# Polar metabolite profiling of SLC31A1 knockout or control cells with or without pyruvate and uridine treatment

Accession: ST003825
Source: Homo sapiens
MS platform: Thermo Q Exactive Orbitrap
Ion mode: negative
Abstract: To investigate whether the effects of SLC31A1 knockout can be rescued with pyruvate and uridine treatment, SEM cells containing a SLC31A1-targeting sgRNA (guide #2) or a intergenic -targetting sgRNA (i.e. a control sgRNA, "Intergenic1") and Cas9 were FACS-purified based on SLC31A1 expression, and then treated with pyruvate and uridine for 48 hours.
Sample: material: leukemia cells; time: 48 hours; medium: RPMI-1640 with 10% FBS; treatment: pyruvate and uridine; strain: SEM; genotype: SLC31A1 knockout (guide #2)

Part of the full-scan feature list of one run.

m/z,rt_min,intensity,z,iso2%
101.024,3.31,2.0e6,-,-
129.019,3.36,1.6e7,1,-
111.009,3.36,2.4e6,-,-
258.089,3.36,1.7e6,-,-
258.010,3.38,3.7e6,-,-
122.991,3.38,2.6e7,-,-
153.993,3.38,6.3e6,-,-
126.968,3.41,1.1e7,1,-
394.945,3.41,5.2e6,-,-
289.954,3.41,2.4e6,-,-
228.951,3.46,8.1e6,-,-
394.987,3.46,3.6e6,-,-
106.996,3.46,2.2e6,-,-
124.987,3.46,2.0e6,-,-
184.961,3.48,5.5e7,1,10
257.993,3.48,7.9e6,-,-
99.009,3.48,2.1e6,-,-
123.999,3.53,4.0e6,-,-
277.991,3.53,1.8e6,-,-
822.914,3.56,3.9e6,-,-
382.947,3.56,3.0e6,-,-
156.959,3.56,2.7e6,-,-
257.865,3.58,1.6e6,-,-
153.993,3.61,8.8e6,-,-
394.993,3.61,6.5e6,-,-
258.092,3.61,3.5e6,-,-
395.173,3.61,2.4e6,-,-
153.988,3.61,1.9e6,-,-
823.916,3.61,1.7e6,1,-
153.067,3.63,2.4e6,-,-
394.896,3.65,2.1e6,-,-
422.998,3.65,1.7e6,-,-
122.991,3.65,4.2e7,-,-
274.979,3.65,4.9e6,-,-
155.967,3.65,2.0e6,-,-
153.993,3.70,7.3e6,-,-
106.996,3.70,3.3e6,-,-
138.968,3.70,1.8e6,-,-
257.936,3.70,1.7e6,-,-
394.993,3.73,7.5e6,-,-
229.959,3.73,3.7e6,-,-
262.984,3.75,2.1e6,-,-
106.996,3.78,4.2e6,-,-
257.993,3.80,1.1e7,-,-
261.974,3.80,2.5e6,-,-
175.486,3.80,2.3e6,-,-
277.995,3.82,2.6e6,-,-
148.994,3.83,1.8e7,-,-
139.023,3.83,1.7e6,-,-
258.026,3.83,1.7e6,-,-
87.996,3.83,1.6e6,-,-
123.056,3.85,2.3e6,-,-
111.994,3.85,1.9e6,-,-
394.897,3.87,2.5e6,-,-
257.970,3.90,1.1e7,-,-
306.967,3.90,3.4e6,-,-
138.980,3.90,2.2e6,-,-
382.967,3.90,1.7e6,-,-
258.096,3.93,3.3e6,-,-
394.758,3.93,2.8e6,-,-
259.970,3.93,2.6e6,-,-
206.990,3.93,1.7e6,-,-
153.993,3.95,8.9e6,-,-
106.996,3.95,4.8e6,-,-
307.004,3.95,2.5e6,-,-
154.996,3.95,2.0e6,-,-
87.996,3.95,1.9e6,-,-
138.991,4.00,2.1e6,-,-
262.985,4.02,2.6e6,-,-
306.949,4.02,2.4e6,-,-
394.987,4.02,5.6e6,-,-
258.090,4.02,4.9e6,-,-
154.996,4.02,2.3e6,-,-
257.993,4.05,1.2e7,-,-
94.996,4.05,3.4e6,-,-
229.016,4.05,2.6e6,-,-
138.991,4.05,2.4e6,-,-
154.003,4.05,2.0e6,-,-
122.991,4.07,5.4e7,-,-
258.010,4.09,8.5e6,-,-
257.937,4.09,1.8e6,-,-
204.979,4.10,5.7e6,-,-
215.987,4.10,1.7e6,-,-
395.036,4.12,3.3e6,-,-
307.022,4.12,2.4e6,-,-
257.995,4.12,1.6e7,-,-
261.974,4.12,3.1e6,-,-
205.974,4.12,2.5e6,-,-
197.977,4.12,1.8e6,-,-
258.977,4.15,9.6e6,-,-
168.984,4.15,5.0e6,-,-
112.987,4.15,2.3e6,-,-
175.982,4.15,1.8e6,-,-
153.993,4.17,8.2e6,-,-
151.981,4.17,6.4e6,-,-
394.931,4.17,4.5e6,-,-
395.170,4.17,3.2e6,-,-
398.966,4.19,4.1e6,-,-
257.945,4.19,3.2e6,-,-
257.967,4.20,1.6e7,-,-
139.985,4.20,3.8e6,-,-
154.995,4.20,3.0e6,-,-
138.980,4.20,2.5e6,-,-
178.987,4.20,2.0e6,-,-
234.970,4.20,1.8e6,-,-
394.897,4.22,3.4e6,-,-
138.988,4.22,6.5e6,-,-
353.975,4.22,2.4e6,-,-
395.180,4.22,2.3e6,-,-
235.977,4.22,1.7e6,-,-
140.982,4.25,1.8e7,-,-
138.991,4.25,2.8e6,-,-
111.994,4.25,2.4e6,-,-
258.010,4.27,8.6e6,-,-
153.992,4.27,9.3e6,-,-
257.874,4.27,6.1e6,-,-
171.015,4.27,5.7e6,-,-
124.994,4.32,1.0e7,-,-
135.986,4.32,7.4e6,-,-
259.970,4.32,2.7e6,-,-
352.981,4.32,2.5e6,-,-
176.984,4.32,2.0e6,-,-
229.016,4.32,2.0e6,-,-
395.173,4.34,3.7e6,-,-
306.956,4.34,2.4e6,-,-
257.996,4.34,1.9e7,-,-
153.993,4.34,8.9e6,-,-
307.003,4.34,3.6e6,-,-
394.993,4.37,1.2e7,-,-
106.996,4.37,4.9e6,-,-
261.974,4.37,3.0e6,-,-
154.003,4.37,2.1e6,-,-
352.971,4.39,1.1e7,-,-
205.987,4.39,1.2e7,-,-
123.999,4.39,8.1e6,-,-
277.975,4.39,5.3e6,-,-
162.002,4.39,4.8e6,-,-
87.997,4.39,3.4e6,-,-
200.983,4.39,2.1e6,-,-
257.959,4.41,9.0e6,-,-
94.996,4.42,4.0e6,-,-
197.977,4.42,2.8e6,-,-
169.995,4.42,1.7e6,-,-
258.018,4.44,3.9e6,-,-
350.976,4.44,1.3e8,-,-
153.992,4.44,9.1e6,-,-
215.995,4.44,7.3e6,-,-
244.974,4.44,7.0e6,-,-
256.974,4.44,4.6e6,-,-
215.987,4.44,2.5e6,-,-
112.987,4.44,2.1e6,-,-
174.984,4.47,1.6e7,-,-
274.980,4.47,7.7e6,-,-
230.982,4.47,6.8e6,-,-
216.979,4.47,6.6e6,-,-
188.984,4.47,2.1e6,-,-
110.991,4.49,3.5e7,-,-
138.988,4.49,6.0e6,-,-
305.970,4.49,4.5e6,-,-
306.967,4.49,4.2e6,-,-
307.003,4.49,3.2e6,-,-
154.996,4.49,2.8e6,-,-
257.876,4.49,2.4e6,-,-
201.002,4.49,2.3e6,-,-
88.107,4.49,1.6e6,-,-
242.004,4.52,1.8e6,-,-
234.970,4.52,1.7e6,-,-
228.979,4.54,7.3e6,-,-
87.997,4.54,4.4e6,-,-
214.987,4.54,4.0e6,-,-
184.023,4.54,2.8e6,-,-
258.010,4.56,9.5e6,-,-
394.897,4.56,4.1e6,-,-
257.945,4.56,3.7e6,-,-
258.026,4.57,2.9e6,-,-
189.979,4.57,2.2e6,-,-
230.995,4.57,1.8e6,-,-
88.106,4.57,1.6e6,-,-
273.976,4.59,5.5e7,-,-
201.992,4.59,8.5e6,-,-
245.982,4.61,7.7e6,-,-
262.984,4.61,3.6e6,-,-
138.020,4.62,3.1e7,1,-
196.979,4.62,1.9e7,-,-
257.993,4.62,1.4e7,-,-
153.992,4.62,8.1e6,-,-
107.991,4.62,6.5e6,-,-
241.974,4.62,1.8e6,-,-
258.090,4.64,6.5e6,-,-
212.984,4.64,5.8e6,-,-
171.988,4.64,5.3e6,-,-
138.989,4.64,4.6e6,-,-
234.985,4.64,2.4e6,-,-
353.975,4.64,1.8e6,-,-
395.035,4.66,4.6e6,-,-
258.018,4.66,3.3e6,-,-
258.087,4.66,2.8e6,-,-
394.880,4.66,2.6e6,-,-
257.938,4.66,2.6e6,-,-
151.981,4.67,6.9e6,-,-
229.959,4.67,4.0e6,-,-
201.021,4.67,3.3e6,-,-
189.992,4.67,2.6e6,-,-
140.990,4.67,1.9e6,-,-
304.978,4.69,6.5e6,-,-
154.985,4.69,1.1e7,-,-
153.992,4.69,8.9e6,-,-
301.012,4.69,6.0e6,-,-
398.967,4.69,4.6e6,-,-
394.758,4.71,4.0e6,-,-
394.897,4.71,4.0e6,-,-
395.189,4.71,2.4e6,-,-
169.992,4.72,1.1e8,-,-
261.980,4.72,2.2e7,-,-
395.000,4.72,5.0e6,-,-
94.996,4.72,4.3e6,-,-
124.987,4.72,3.7e6,-,-
156.001,4.72,2.3e6,-,-
175.982,4.72,1.9e6,-,-
108.003,4.72,1.6e6,-,-
395.008,4.73,9.0e6,-,-
123.986,4.74,3.4e6,-,-
175.486,4.74,2.8e6,-,-
243.985,4.74,2.3e6,-,-
185.969,4.76,4.7e6,-,-
225.997,4.76,2.9e6,-,-
88.106,4.76,1.7e6,-,-
395.020,4.78,1.2e7,-,-
257.967,4.79,1.7e7,-,-
153.992,4.79,9.4e6,-,-
259.970,4.79,3.4e6,-,-
174.002,4.79,3.4e6,-,-
212.018,4.79,2.6e6,-,-
395.051,4.81,2.9e6,-,-
275.972,4.81,5.7e6,-,-
232.993,4.81,3.5e6,-,-
228.008,4.81,1.9e6,-,-
257.982,4.83,2.6e9,1,11
261.212,4.83,3.1e6,-,-
229.987,4.84,2.9e8,-,-
122.991,4.84,5.9e7,-,-
231.982,4.84,2.4e7,1,56
351.979,4.84,1.9e7,-,-
199.010,4.84,1.6e7,-,-
170.995,4.84,8.0e6,-,-
353.975,4.84,2.7e6,-,-
168.046,4.84,2.1e6,-,-
152.989,4.86,2.0e8,1,2
303.975,4.86,4.7e7,-,-
110.991,4.86,3.3e7,-,-
232.974,4.86,1.6e7,-,-
172.023,4.86,9.7e6,-,-
203.995,4.86,7.8e6,-,-
199.983,4.86,6.0e6,-,-
164.018,4.86,3.6e6,-,-
306.986,4.88,5.4e8,-,-
395.171,4.88,4.5e6,-,-
308.981,4.89,5.1e7,-,-
230.990,4.89,3.6e7,-,-
397.964,4.89,2.8e7,-,-
200.018,4.89,2.1e7,-,-
308.991,4.89,7.8e6,-,-
138.989,4.89,5.0e6,-,-
277.992,4.89,4.6e6,-,-
197.481,4.89,2.3e6,-,-
153.988,4.89,2.2e6,-,-
126.968,4.89,1.7e6,-,-
394.913,4.91,1.2e7,-,-
398.959,4.91,6.0e6,-,-
257.875,4.91,3.7e6,-,-
235.977,4.91,1.6e6,-,-
242.982,4.94,1.6e7,1,-
123.999,4.94,9.4e6,-,-
198.990,4.94,9.1e6,-,-
151.981,4.94,7.5e6,-,-
258.090,4.94,6.7e6,-,-
175.010,4.94,5.2e6,-,-
226.009,4.94,4.9e6,-,-
123.994,4.94,4.8e6,-,-
277.994,4.94,4.3e6,-,-
352.981,4.94,2.5e6,-,-
257.937,4.94,2.0e6,-,-
260.992,4.96,3.5e7,1,-
258.010,4.96,9.1e6,-,-
138.986,4.96,3.7e8,1,-
259.977,4.96,2.3e8,-,-
231.990,4.96,2.6e7,-,-
213.992,4.96,2.4e7,-,-
106.996,4.96,5.1e6,-,-
261.974,4.96,3.4e6,-,-
111.994,4.96,2.8e6,-,-
396.961,4.99,1.8e8,-,-
197.987,4.99,1.2e8,-,-
227.005,4.99,1.7e7,-,-
184.023,4.99,2.5e6,-,-
168.046,4.99,1.9e6,-,-
394.966,5.01,2.2e9,-,-
307.022,5.01,2.8e6,-,-
790.943,5.01,3.1e8,1,-
276.988,5.01,3.1e7,-,-
309.985,5.01,7.2e6,-,-
87.996,5.01,4.6e6,-,-
87.884,5.01,4.5e6,-,-
214.995,5.01,3.1e6,-,-
139.023,5.01,2.3e6,-,-
188.984,5.01,2.0e6,-,-
88.107,5.01,1.7e6,-,-
307.989,5.03,6.7e7,-,-
153.997,5.04,3.8e8,-,-
395.968,5.04,3.7e8,-,-
140.982,5.04,1.7e7,-,-
394.945,5.04,1.5e7,-,-
217.987,5.04,7.2e6,-,-
257.868,5.04,5.4e6,-,-
138.988,5.04,5.0e6,-,-
94.996,5.04,4.3e6,-,-
394.751,5.04,3.7e6,-,-
278.983,5.04,3.5e6,-,-
229.016,5.04,3.1e6,-,-
202.987,5.04,2.2e6,-,-
394.897,5.05,5.0e6,-,-
262.988,5.05,3.5e6,-,-
122.991,5.06,5.4e7,-,-
275.980,5.06,5.0e7,-,-
260.980,5.06,3.2e7,-,-
98.743,5.06,4.5e6,-,-
134.007,5.06,3.1e6,-,-
178.987,5.06,2.0e6,-,-
258.026,5.06,1.9e6,-,-
257.945,5.08,4.1e6,-,-
277.990,5.08,3.1e6,-,-
138.020,5.08,3.4e7,-,-
155.993,5.08,1.8e7,1,-
394.939,5.08,1.5e7,-,-
394.992,5.08,1.2e7,-,-
153.993,5.08,9.7e6,-,-
154.985,5.08,8.9e6,-,-
394.987,5.08,7.1e6,-,-
138.991,5.08,2.9e6,-,-
88.106,5.08,1.8e6,-,-
257.959,5.10,9.7e6,-,-
395.186,5.10,2.7e6,-,-
258.099,5.10,2.4e6,-,-
792.940,5.11,7.1e7,1,11
155.000,5.11,2.6e7,1,5
87.885,5.11,1.5e7,-,-
257.871,5.11,5.9e6,-,-
394.757,5.11,4.7e6,-,-
205.974,5.11,3.0e6,-,-
138.992,5.11,2.7e6,-,-
154.003,5.11,2.5e6,-,-
321.985,5.11,2.4e6,-,-
257.954,5.13,1.0e7,-,-
258.019,5.13,3.1e6,-,-
177.979,5.13,3.8e6,-,-
153.989,5.13,2.4e6,-,-
262.983,5.15,1.9e6,-,-
140.982,5.16,1.4e7,-,-
189.992,5.16,2.5e6,-,-
259.970,5.16,2.2e6,-,-
189.979,5.16,2.0e6,-,-
88.107,5.16,1.9e6,-,-
169.995,5.16,1.8e6,-,-
759.974,5.16,1.6e6,-,-
154.963,5.18,5.3e6,-,-
272.002,5.18,4.5e6,-,-
395.000,5.21,4.3e6,-,-
198.015,5.21,3.9e6,-,-
307.003,5.21,3.1e6,-,-
111.994,5.21,2.2e6,-,-
112.987,5.21,1.7e6,-,-
258.092,5.23,5.6e6,-,-
106.996,5.23,4.0e6,-,-
154.996,5.23,2.6e6,-,-
394.761,5.26,2.8e6,-,-
175.486,5.26,2.0e6,-,-
228.013,5.28,2.2e7,-,-
257.875,5.28,3.7e6,-,-
395.035,5.30,3.2e6,-,-
258.018,5.30,2.6e6,-,-
257.864,5.30,1.9e6,-,-
138.989,5.31,4.0e6,-,-
257.869,5.33,2.8e6,-,-
269.039,5.36,6.6e6,-,-
758.971,5.36,3.9e6,1,-
257.873,5.36,3.2e6,-,-
394.931,5.36,3.2e6,-,-
258.087,5.36,1.9e6,-,-
362.993,5.38,8.5e6,1,-
80.965,5.38,3.1e6,-,-
275.013,5.40,1.1e7,1,-
245.015,5.40,2.1e6,-,-
153.993,5.48,3.8e6,-,-
89.024,5.50,2.1e7,-,-
94.981,5.50,2.5e6,-,-
394.897,5.52,2.3e6,-,-
258.010,5.62,3.1e6,-,-
395.036,5.67,2.0e6,-,-
394.897,5.70,1.9e6,-,-
395.175,5.70,1.8e6,-,-
